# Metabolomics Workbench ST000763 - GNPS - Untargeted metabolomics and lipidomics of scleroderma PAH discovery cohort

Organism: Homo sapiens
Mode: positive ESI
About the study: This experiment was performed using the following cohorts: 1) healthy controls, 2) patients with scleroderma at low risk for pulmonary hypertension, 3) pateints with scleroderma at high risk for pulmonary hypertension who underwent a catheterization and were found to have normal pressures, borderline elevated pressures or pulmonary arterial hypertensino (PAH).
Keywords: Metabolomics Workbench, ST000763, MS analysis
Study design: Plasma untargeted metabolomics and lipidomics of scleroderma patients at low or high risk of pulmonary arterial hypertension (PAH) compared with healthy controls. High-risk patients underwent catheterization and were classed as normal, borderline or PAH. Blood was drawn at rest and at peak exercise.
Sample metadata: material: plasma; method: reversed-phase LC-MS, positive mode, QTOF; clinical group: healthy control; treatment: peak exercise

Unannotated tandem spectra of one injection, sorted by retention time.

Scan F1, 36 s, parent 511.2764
97.0764 (100)
437.1931 (19)
451.1545 (3)
453.1683 (83)
458.3404 (2)
494.1826 (4)
511.2783 (97)

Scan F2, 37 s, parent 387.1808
69.0347 (1)
77.0391 (1)
83.0490 (1)
93.0696 (2)
105.0698 (44)
119.0482 (2)
119.0848 (1)
121.0649 (8)
129.0543 (1)
133.0646 (3)
147.0646 (2)
159.1151 (1)
173.1291 (1)
175.0144 (15)
201.1258 (1)
219.1373 (2)
227.0455 (1)
231.0772 (2)
267.1222 (4)
275.0680 (4)
281.1030 (2)
331.1305 (42)
369.2083 (2)
387.1862 (100)

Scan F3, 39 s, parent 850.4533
119.0852 (16)
120.0885 (10)
121.0918 (2)
135.0799 (4)
136.0831 (3)
281.1367 (4)
282.1421 (4)
283.1449 (5)
284.1476 (2)
415.2109 (33)
416.2146 (80)
417.2179 (100)
418.2202 (75)
419.2240 (29)
432.2391 (17)
433.2422 (40)
434.2448 (52)
435.2469 (40)
436.2510 (19)
437.1939 (7)
438.1974 (4)
850.4553 (98)

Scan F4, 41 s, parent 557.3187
84.0823 (3)
143.1168 (100)
143.1534 (66)
155.0172 (2)
229.0555 (3)
363.1270 (8)
437.1914 (12)
453.1559 (2)
497.1997 (25)
557.3245 (50)

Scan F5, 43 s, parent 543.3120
84.0825 (2)
87.0549 (3)
89.0611 (2)
119.0855 (2)
128.1152 (3)
129.0643 (2)
129.1025 (64)
129.1393 (31)
177.1083 (2)
195.1235 (2)
239.1433 (2)
239.1616 (2)
283.1747 (3)
327.2017 (8)
328.2002 (8)
328.2269 (3)
376.3089 (1)
415.2171 (3)
437.1953 (46)
444.2133 (2)
453.1631 (5)
454.1503 (2)
490.3704 (4)
508.3929 (10)
526.2443 (2)
526.3900 (6)
526.4106 (4)
543.3134 (100)

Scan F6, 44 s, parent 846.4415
119.0854 (12)
135.0803 (5)
281.1388 (13)
295.1183 (4)
397.2022 (4)
415.2111 (100)
432.2379 (37)
846.4425 (13)

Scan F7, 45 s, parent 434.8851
98.9846 (4)
107.0856 (2)
119.0856 (30)
120.0891 (26)
121.0923 (8)
133.0640 (2)
135.0802 (11)
136.0836 (10)
137.0880 (4)
183.0411 (2)
210.9495 (3)
229.0006 (4)
282.1378 (3)
283.1433 (5)
284.1440 (3)
322.9154 (5)
400.2126 (2)
417.2178 (35)
418.2216 (100)
434.8828 (16)

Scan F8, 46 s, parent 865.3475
437.1925 (18)
451.1548 (9)
451.2085 (100)
453.1676 (17)

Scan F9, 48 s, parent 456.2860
59.0622 (3)
88.1124 (41)
89.0588 (1)
119.0866 (1)
133.0863 (1)
156.1363 (1)
279.2241 (1)
303.2306 (1)
305.2468 (1)
327.2060 (2)
344.9414 (2)
361.3098 (1)
367.2985 (2)
375.3288 (3)
385.3094 (4)
403.3218 (9)
421.3385 (12)
439.3368 (13)
439.3642 (2)
454.7208 (2)
454.7432 (2)
456.2829 (100)

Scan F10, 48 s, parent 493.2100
88.1171 (3)
97.0742 (4)
98.9844 (3)
117.0101 (3)
165.0291 (5)
175.0129 (7)
210.9483 (3)
231.0754 (4)
275.0667 (4)
313.1262 (4)
331.1275 (34)
339.0429 (3)
363.1734 (4)
369.1949 (2)
377.0758 (3)
377.0963 (11)
387.1980 (18)
395.1036 (33)
420.2391 (6)
432.8690 (3)
432.8928 (4)
433.1515 (20)
439.3335 (3)
451.1664 (82)
457.3413 (6)
475.3596 (8)
476.2952 (6)
493.2112 (100)

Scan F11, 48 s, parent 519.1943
119.0842 (3)
415.2141 (2)
416.2142 (9)
422.3636 (2)
437.1927 (100)
459.1743 (23)
502.2852 (6)
519.1943 (25)

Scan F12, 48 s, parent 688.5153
89.0603 (1)
119.0870 (3)
133.0836 (5)
177.1079 (2)
230.2453 (1)
239.1442 (4)
272.2564 (10)
273.2581 (15)
274.2083 (1)
274.2258 (1)
274.2737 (34)
283.1750 (2)
290.2730 (12)
304.2959 (1)
327.2077 (1)
414.2313 (5)
415.2175 (13)
416.2129 (1)
437.1825 (1)
437.1945 (7)
438.2041 (2)
459.2770 (8)
503.3083 (8)
671.4825 (7)
688.5208 (100)

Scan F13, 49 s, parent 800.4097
119.0848 (9)
135.0803 (2)
281.1373 (6)
313.1190 (10)
369.1823 (59)
386.2072 (32)
397.2019 (3)
415.2113 (100)
432.2367 (30)
800.4119 (28)

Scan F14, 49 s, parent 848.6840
119.0853 (16)
120.0880 (6)
135.0807 (4)
281.1372 (6)
282.1422 (6)
283.1424 (2)
295.1143 (2)
398.2069 (2)
415.2115 (72)
416.2149 (100)
417.2180 (75)
432.2378 (19)
433.2417 (29)
434.2437 (17)

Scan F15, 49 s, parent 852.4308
437.1927 (100)
438.1972 (98)

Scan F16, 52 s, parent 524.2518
331.1301 (11)
377.0906 (5)
387.1939 (7)
395.1021 (19)
433.1529 (7)
451.1649 (100)
507.2281 (7)
524.2550 (19)

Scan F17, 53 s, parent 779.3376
272.2569 (2)
365.1355 (84)
437.1933 (100)
779.3412 (32)

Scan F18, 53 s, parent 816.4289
119.0856 (12)
133.0657 (11)
135.0780 (3)
235.1298 (3)
251.1284 (55)
261.1150 (3)
263.1254 (4)
281.1426 (6)
385.1992 (42)
397.2066 (5)
402.2262 (33)
415.2119 (100)
420.1790 (3)
432.2387 (34)
439.2467 (10)
457.2615 (6)
473.1468 (2)
474.2847 (15)
816.4294 (47)

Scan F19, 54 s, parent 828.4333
119.0858 (12)
247.1347 (2)
263.1271 (16)
281.1380 (2)
397.1979 (100)
414.2271 (83)
415.2119 (40)
432.2377 (23)
437.1907 (7)
438.1996 (6)
828.4291 (40)

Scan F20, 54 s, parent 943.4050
409.1795 (3)
437.1924 (35)
438.1964 (7)
439.1980 (3)
473.1452 (72)
529.2078 (100)
529.3494 (6)
545.1763 (2)
943.4110 (74)

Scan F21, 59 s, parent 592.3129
88.1133 (100)
133.0907 (3)
178.1244 (14)
184.0676 (5)
213.2232 (6)
221.1488 (4)
265.1743 (3)
321.2398 (5)
327.2044 (4)
365.1255 (5)
365.1443 (6)
421.1892 (4)
437.1892 (3)
439.2287 (3)
449.1490 (3)
495.3694 (8)
495.3916 (39)
512.4133 (94)
512.5455 (4)
529.3402 (11)
529.3853 (5)
532.1231 (11)
532.2126 (4)
532.3152 (6)
532.3434 (6)
557.2981 (5)
575.2668 (7)
575.3728 (16)

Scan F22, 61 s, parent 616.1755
89.0609 (1)
133.0851 (1)
177.1140 (1)
459.2836 (4)
465.1776 (1)
498.1456 (1)
556.2760 (1)
557.1646 (10)
599.2431 (1)
599.4369 (4)
601.1445 (1)
616.1761 (100)

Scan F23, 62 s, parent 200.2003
54.9886 (8)
71.9551 (3)
98.9761 (100)
140.0017 (20)
158.9950 (4)
159.0321 (17)
200.2006 (52)

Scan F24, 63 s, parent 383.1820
59.0637 (7)
81.0722 (2)
88.1118 (13)
102.0934 (2)
103.1308 (3)
107.0814 (3)
119.0843 (3)
130.9426 (2)
133.0634 (23)
159.0806 (4)
169.1006 (2)
187.1099 (15)
231.0995 (11)
233.1113 (5)
233.1326 (4)
249.1170 (14)
262.9321 (3)
265.1521 (3)
278.9595 (4)
296.1856 (2)
296.2002 (2)
301.1444 (100)
322.9944 (12)
325.2917 (5)
337.1909 (5)
365.3055 (6)
366.3089 (5)

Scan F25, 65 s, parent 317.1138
71.0859 (3)
81.0713 (4)
88.1079 (2)
95.0873 (2)
96.0930 (3)
110.1024 (4)
123.1193 (2)
138.1370 (4)
141.1328 (2)
152.1529 (3)
155.1383 (3)
156.1457 (4)
162.1384 (2)
176.1535 (3)
180.1828 (2)
196.9200 (3)
230.2468 (3)
236.2466 (5)
246.2299 (11)
254.2582 (5)
256.9635 (16)
264.2394 (13)
275.1701 (2)
281.2512 (3)
282.2521 (81)
299.2545 (3)
300.2609 (37)
317.1155 (100)

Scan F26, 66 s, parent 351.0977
84.0810 (1)
88.1117 (1)
117.0478 (1)
123.1156 (1)
127.0906 (2)
133.0659 (6)
138.0285 (1)
159.1194 (3)
196.1409 (1)
197.1252 (2)
201.1260 (5)
264.2015 (1)
277.0745 (1)
277.0898 (3)
309.1944 (3)
316.2465 (2)
319.2216 (15)
333.2838 (2)
333.3163 (2)
351.1005 (100)

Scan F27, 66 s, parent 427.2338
59.0629 (19)
83.0565 (1)
88.1141 (16)
89.1151 (2)
89.1190 (2)
100.1154 (2)
101.1089 (3)
119.0857 (10)
133.0650 (4)
134.0641 (1)
134.0775 (2)
159.1154 (4)
185.1082 (3)
188.1183 (2)
224.1677 (2)
231.2566 (1)
321.2272 (3)
337.2043 (2)
383.1857 (3)
390.9914 (2)
395.1859 (6)
409.3232 (7)
410.2737 (3)
427.2368 (100)

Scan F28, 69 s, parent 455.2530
59.0632 (48)
88.1143 (1)
119.0871 (3)
159.1136 (1)
395.0932 (2)
395.3598 (1)
401.3433 (3)
414.2769 (2)
419.3419 (4)
437.3675 (3)
455.2533 (100)

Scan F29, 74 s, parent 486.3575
88.1133 (42)
107.0843 (3)
119.0912 (2)
133.0628 (6)
133.0913 (2)
149.0941 (3)
161.1307 (2)
199.1688 (4)
309.2513 (2)
329.2854 (5)
331.1346 (2)
337.1549 (9)
387.1953 (4)
391.3504 (11)
397.3481 (4)
397.3662 (3)
399.2530 (8)
405.3690 (24)
415.3599 (47)
423.3814 (7)
433.3637 (45)
451.3620 (25)
451.3828 (27)
468.3893 (4)
469.2373 (3)
469.2644 (7)
469.3850 (50)
486.3596 (100)

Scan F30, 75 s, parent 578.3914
184.0730 (15)
502.3261 (8)
520.3403 (100)
578.3938 (15)
